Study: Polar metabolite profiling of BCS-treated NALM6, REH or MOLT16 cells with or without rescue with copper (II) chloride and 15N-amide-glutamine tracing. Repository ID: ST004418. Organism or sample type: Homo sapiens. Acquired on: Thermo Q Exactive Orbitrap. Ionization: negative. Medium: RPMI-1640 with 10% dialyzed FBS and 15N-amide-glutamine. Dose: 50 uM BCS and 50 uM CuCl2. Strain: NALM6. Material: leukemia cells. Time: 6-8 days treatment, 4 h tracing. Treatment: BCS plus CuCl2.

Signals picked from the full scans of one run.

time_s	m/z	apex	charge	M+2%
465	273.977	1.2e7	1	-
465	303.975	1.2e7	-	-
465	261.981	5.4e6	-	-
465	232.974	4.2e6	-	-
465	260.993	4.0e6	1	-
465	426.938	3.8e6	1	12
465	233.982	3.6e6	-	-
465	242.983	3.4e6	-	-
465	138.987	8.9e7	-	-
465	197.988	8.7e7	1	5
465	152.990	7.7e7	1	-
465	169.993	7.0e7	-	-
465	350.976	6.8e7	1	8
465	229.987	5.2e7	1	9
465	196.980	2.3e7	-	-
465	110.993	1.5e7	-	-
465	122.993	1.5e7	-	-
465	174.985	1.2e7	-	-
465	190.037	8.3e6	1	2
465	130.016	8.1e6	-	-
465	184.962	4.7e6	-	-
465	193.009	4.1e6	-	-
465	228.014	3.8e6	-	-
465	167.006	3.4e6	-	-
468	305.033	1.4e7	-	-
468	261.062	1.2e7	1	-
468	391.034	1.1e7	-	-
468	335.017	4.9e6	-	-
468	383.048	4.8e6	-	-
468	586.993	4.7e6	1	-
468	323.063	3.6e6	-	-
468	304.037	3.6e6	-	-
468	390.050	3.5e6	-	-
468	260.991	8.7e6	-	-
470	257.982	5.1e8	1	11
470	394.965	4.2e8	1	8
470	306.985	1.1e8	1	9
470	153.998	8.4e7	-	-
470	229.987	4.7e7	1	11
470	364.991	1.8e7	1	-
470	181.993	1.3e7	-	-
470	274.000	1.2e7	1	-
470	273.977	1.1e7	1	9
470	275.979	1.0e7	-	-
470	138.021	9.4e6	-	-
470	303.975	8.6e6	1	8
470	276.988	8.5e6	1	7
470	228.013	5.6e6	1	49
470	232.974	5.2e6	-	-
470	260.981	5.0e6	-	-
470	261.981	4.5e6	1	-
470	233.982	4.4e6	1	9
470	350.975	3.9e6	-	-
470	426.937	3.4e6	-	-
470	242.982	3.3e6	1	-
470	275.013	3.2e6	1	-
474	259.981	1.8e7	-	-
477	257.982	1.2e8	1	12
477	306.986	2.1e7	1	9
477	395.967	2.0e7	-	-
477	197.988	1.7e7	1	4
477	138.988	1.6e7	-	-
477	229.987	1.0e7	1	8
477	396.961	9.9e6	-	-
477	152.990	6.4e6	-	-
477	169.993	6.3e6	-	-
477	129.021	4.0e6	1	-
477	364.991	3.8e6	-	-
477	350.976	3.6e6	-	-
479	153.998	1.6e7	1	-
479	261.062	7.0e6	-	-
479	363.038	6.8e6	1	-
479	391.034	3.6e6	-	-
483	88.004	6.0e6	-	-
485	363.038	7.3e6	1	3
485	261.062	3.6e6	1	-
485	394.965	6.5e7	1	8
485	130.016	2.0e7	1	1
485	190.037	1.8e7	1	1
485	197.988	1.7e7	1	4
485	153.998	1.2e7	1	4
485	306.986	9.2e6	1	8
485	103.004	8.9e6	-	-
485	138.987	8.5e6	-	-
485	191.021	8.5e6	1	-
485	129.021	7.4e6	1	11
485	94.981	4.9e6	-	-
485	105.020	3.6e6	-	-
485	147.031	3.2e6	-	-
486	257.982	5.7e7	1	9
486	350.976	7.9e6	1	9
486	152.990	7.7e6	-	-
486	169.993	7.3e6	-	-
486	229.987	5.1e6	1	7
488	335.043	1.0e8	1	3
488	334.048	2.5e7	-	-
491	130.016	9.1e6	-	-
492	163.026	1.1e8	1	1
492	103.004	3.1e7	1	-
492	327.058	4.0e6	1	2
494	335.043	1.0e8	1	3
494	394.965	5.8e7	-	-
494	334.047	2.6e7	-	-
494	257.982	2.0e7	1	14
494	337.059	2.0e7	1	2
494	201.053	1.2e7	1	1
494	306.987	9.7e6	-	-
494	336.062	4.9e6	-	-
494	363.038	4.6e6	1	-
498	135.031	1.6e8	1	1
500	394.965	1.2e8	1	8
500	257.982	7.5e7	1	13
500	165.042	4.0e7	1	1
500	306.987	2.1e7	1	8
500	153.998	1.5e7	-	-
500	138.987	9.6e6	-	-
500	229.987	6.1e6	1	11
501	307.048	1.1e8	1	2
501	279.053	1.0e8	1	2
501	335.044	7.0e7	1	3
501	306.053	2.7e7	-	-
501	278.057	2.5e7	-	-
501	309.064	2.0e7	1	2
501	334.047	1.7e7	-	-
501	337.059	1.5e7	1	-
501	308.066	4.5e6	-	-
501	320.998	4.2e6	1	18
501	341.019	4.0e6	1	-
501	336.062	3.9e6	-	-
501	365.993	3.9e6	1	-
501	327.058	3.6e6	-	-
510	163.026	4.0e7	-	-
510	96.970	1.3e7	-	-
510	309.047	8.7e6	1	-
510	103.004	7.8e6	-	-
510	87.009	6.4e6	-	-
510	98.967	5.2e6	-	-
512	334.047	4.4e6	-	-
512	145.009	4.1e6	-	-
513	115.005	2.8e7	-	-
513	306.986	1.6e7	1	7
513	103.004	9.6e6	-	-
513	153.998	6.8e6	1	-
513	88.004	3.9e6	-	-
513	138.021	3.7e6	-	-
515	394.966	7.8e7	1	11
515	257.982	3.2e7	1	9
515	197.988	1.0e7	1	-
515	138.987	5.2e6	-	-
515	152.990	5.2e6	-	-
515	169.993	4.5e6	-	-
515	350.976	4.0e6	1	-
516	145.016	8.1e8	1	1
516	143.000	4.6e6	-	-
516	94.981	3.3e6	-	-
518	291.036	3.1e7	1	2
518	191.021	3.0e7	-	-
518	129.021	1.9e7	1	-
518	337.042	1.3e7	1	2
518	226.997	3.3e6	-	-
519	391.034	7.1e6	1	3
519	115.005	2.4e7	-	-
522	363.039	5.6e6	1	3
525	365.054	5.0e6	1	-
532	145.016	2.2e8	1	1
532	191.021	2.0e7	1	-
532	129.021	1.2e7	1	-
532	163.026	1.0e7	1	6
532	257.982	8.9e6	1	19
532	94.981	8.5e6	-	-
532	87.009	7.6e6	1	-
532	161.011	7.0e6	1	-
532	226.997	6.8e6	1	30
532	147.031	5.0e6	1	-
532	96.970	5.0e6	-	-
532	337.043	4.6e6	1	6
532	291.036	3.8e6	1	-
532	173.010	3.6e6	1	-
532	180.992	3.2e6	-	-
534	165.042	1.8e8	1	1
534	339.074	8.1e7	1	2
534	394.965	7.2e7	1	8
534	338.078	2.0e7	-	-
534	153.998	1.6e7	1	4
534	197.988	1.6e7	1	5
534	365.054	1.3e7	1	2
534	306.986	1.1e7	1	7
534	337.059	9.9e6	1	-
534	309.064	7.7e6	1	78
534	115.005	5.9e6	1	-
534	265.057	5.7e6	1	2
534	171.008	4.7e6	-	-
534	331.072	4.4e6	1	4
534	353.054	3.6e6	1	23
534	364.058	3.3e6	-	-
534	318.096	3.1e6	1	-
541	265.057	3.7e6	-	-
541	331.073	3.3e6	-	-
543	394.966	1.5e7	1	7
544	101.025	8.6e6	-	-
544	367.052	5.7e6	1	3
544	146.060	3.9e6	-	-
544	87.009	3.4e6	-	-
552	394.966	7.3e7	1	8
552	367.052	3.5e7	1	-
552	375.038	1.6e7	1	3
552	257.982	1.6e7	1	16
552	306.986	1.1e7	1	7
552	300.040	8.3e6	1	-
552	374.042	4.6e6	-	-
556	373.039	1.3e7	-	-
556	331.073	7.3e6	1	9
558	351.058	1.3e8	1	3
558	359.043	3.1e7	1	3
558	358.047	8.2e6	-	-
559	257.982	1.1e7	1	16
560	394.966	8.9e7	1	8
560	306.986	9.7e6	1	9
560	570.998	6.5e6	1	-
566	260.992	6.9e6	-	-
568	570.998	6.2e6	1	7
569	175.026	1.8e9	1	1
569	129.021	1.0e7	-	-
571	394.966	1.6e8	1	12
571	257.982	2.8e7	1	15
571	306.986	2.1e7	1	8
571	165.042	3.2e6	-	-
572	113.026	1.4e7	-	-
572	201.022	3.7e6	-	-
575	145.016	9.6e6	-	-
575	534.124	8.2e6	1	-
575	153.998	7.6e6	1	-
575	175.033	7.3e6	-	-
575	396.960	4.9e6	-	-
575	135.032	4.5e6	-	-
578	367.052	3.3e7	1	4
578	385.063	7.6e6	1	4
578	277.057	4.9e6	1	-
581	394.965	1.4e8	1	8
581	257.982	3.5e7	1	14
581	306.986	1.6e7	1	9
581	375.038	6.9e6	1	-
581	570.998	3.5e6	1	14
583	147.031	1.1e7	-	-
583	182.060	9.6e6	-	-
583	96.970	8.3e6	-	-
583	244.060	6.6e6	1	-
583	209.031	5.4e6	-	-
583	214.050	3.9e6	-	-
583	101.025	3.6e6	1	-
585	257.982	3.4e7	1	10
585	197.988	2.3e7	-	-
585	145.016	1.0e7	-	-
585	152.990	6.5e6	-	-
585	169.993	6.0e6	-	-
585	229.987	3.4e6	-	-
593	96.970	5.8e6	-	-
594	503.056	3.9e7	1	8
594	304.061	2.3e7	1	4
594	75.009	1.0e7	-	-
594	435.079	7.4e6	1	3
594	506.059	4.9e6	1	7
597	94.981	7.8e6	-	-
599	171.008	5.1e6	-	-
600	175.026	6.5e8	1	1
600	394.965	2.2e8	1	8
600	257.982	1.2e8	1	14
600	153.998	6.5e7	1	4
600	306.985	4.1e7	1	8
600	146.047	3.5e7	1	-
600	145.016	1.7e7	1	1
600	138.987	1.7e7	-	-
600	115.005	1.5e7	1	-
600	128.037	1.1e7	1	-
600	229.987	9.5e6	-	-
600	364.991	8.6e6	1	7
600	87.009	8.3e6	-	-
600	169.993	5.5e6	-	-
600	135.032	5.0e6	-	-
600	138.021	4.6e6	1	-
600	152.990	4.0e6	-	-
600	570.997	3.7e6	-	-
600	331.072	3.6e6	1	-
600	393.049	3.3e6	1	-
600	351.057	3.3e6	1	13
605	87.009	1.7e7	-	-
605	385.063	7.6e6	-	-
606	164.058	1.1e7	-	-
606	85.030	3.5e6	-	-
607	257.982	6.8e6	-	-
610	394.965	5.3e7	1	9
610	257.982	1.2e7	1	12
610	306.986	6.4e6	1	9
612	87.009	3.7e7	-	-
612	606.076	5.5e6	-	-
613	607.073	8.3e6	1	15
613	94.981	6.9e6	-	-
615	87.009	5.9e7	-	-
615	83.014	4.3e6	-	-
616	101.025	1.1e7	-	-
616	85.030	1.0e7	-	-
616	277.944	8.6e6	1	9
618	94.981	6.5e6	-	-
618	117.021	4.7e6	1	-
619	147.031	1.9e8	1	1
619	129.021	1.5e8	1	1
619	401.058	4.7e7	1	4
619	419.069	4.2e7	1	4
619	383.047	2.9e7	1	3
619	165.042	2.2e7	1	2
619	99.009	1.6e7	1	-
619	410.047	5.7e6	1	5
621	191.021	2.3e8	1	-
621	209.031	8.1e7	1	2
621	111.010	2.4e7	1	-
621	85.030	1.1e7	-	-
621	408.048	1.0e7	-	-
621	83.014	4.7e6	1	-
621	75.009	4.2e6	-	-
622	427.054	3.0e7	1	-
622	426.058	7.9e6	-	-
622	390.037	4.9e6	-	-
622	409.044	4.4e7	-	-
622	391.033	1.9e7	1	-
625	75.009	1.6e7	-	-
630	425.039	1.5e7	-	-
630	407.028	1.4e7	1	-
631	207.016	4.8e7	1	2
631	424.043	3.6e6	-	-
631	406.032	3.6e6	-	-
632	163.026	4.5e7	1	1
632	423.024	1.4e7	1	-
632	415.038	7.5e6	1	-
632	422.027	3.8e6	-	-
634	75.009	2.5e7	-	-
635	135.032	3.2e6	-	-
645	94.981	7.3e6	-	-
647	395.028	3.3e6	1	3
648	179.057	1.2e7	1	-
648	257.982	3.4e6	1	14
650	133.016	5.7e7	1	1
650	105.020	1.4e7	1	1
650	115.005	5.1e6	1	-
656	173.010	4.7e6	1	-
659	393.013	5.5e6	1	3
666	136.035	1.5e7	-	-
666	566.046	5.5e6	1	6
667	423.023	1.2e8	-	-
667	422.027	3.1e7	-	-
668	135.032	3.3e8	1	-
668	207.016	8.2e7	1	2
668	264.473	6.1e6	-	-
668	263.476	5.6e6	2	-
668	527.959	4.7e6	1	-
668	415.038	4.7e6	1	-
669	505.989	1.6e7	-	-
669	507.983	1.5e7	1	-
669	529.953	5.5e6	1	14
669	424.026	1.7e7	1	13
681	105.020	4.7e6	-	-
694	335.007	5.0e6	1	3
694	145.016	4.6e6	1	-
696	119.000	1.1e7	1	1
697	422.039	3.1e6	1	-
706	425.039	1.1e7	1	-
708	88.988	5.0e6	-	-
709	165.042	7.3e7	1	1
709	209.031	3.9e7	1	2
709	427.054	1.1e7	1	4
715	307.012	7.5e6	1	3
717	88.988	6.1e7	1	1
720	220.940	4.9e6	1	3
729	205.000	8.0e6	1	2
729	94.981	6.4e6	-	-
733	483.959	9.7e6	1	3
736	94.981	6.3e6	-	-
739	154.016	3.1e6	1	-
741	191.021	2.1e7	1	-
744	207.016	4.2e6	1	2
759	124.000	8.3e6	-	-
763	124.000	1.1e7	1	4
763	110.993	3.4e6	1	-
765	197.988	2.9e8	1	5
765	153.998	7.8e7	1	4
765	152.991	1.0e7	1	5
765	106.997	5.4e6	1	9
767	122.993	4.7e6	1	23
770	213.983	3.3e6	1	4
786	116.985	2.6e7	1	-
794	361.042	3.4e6	1	3
795	94.981	6.1e6	-	-
805	189.005	7.9e6	1	1
808	94.981	5.8e6	-	-
811	347.026	4.2e6	1	3
812	198.005	3.5e6	1	-
824	127.005	4.0e6	1	1
826	94.981	5.6e6	-	-
837	320.063	2.7e7	1	2
838	302.052	1.3e7	1	2
838	94.981	5.8e6	-	-
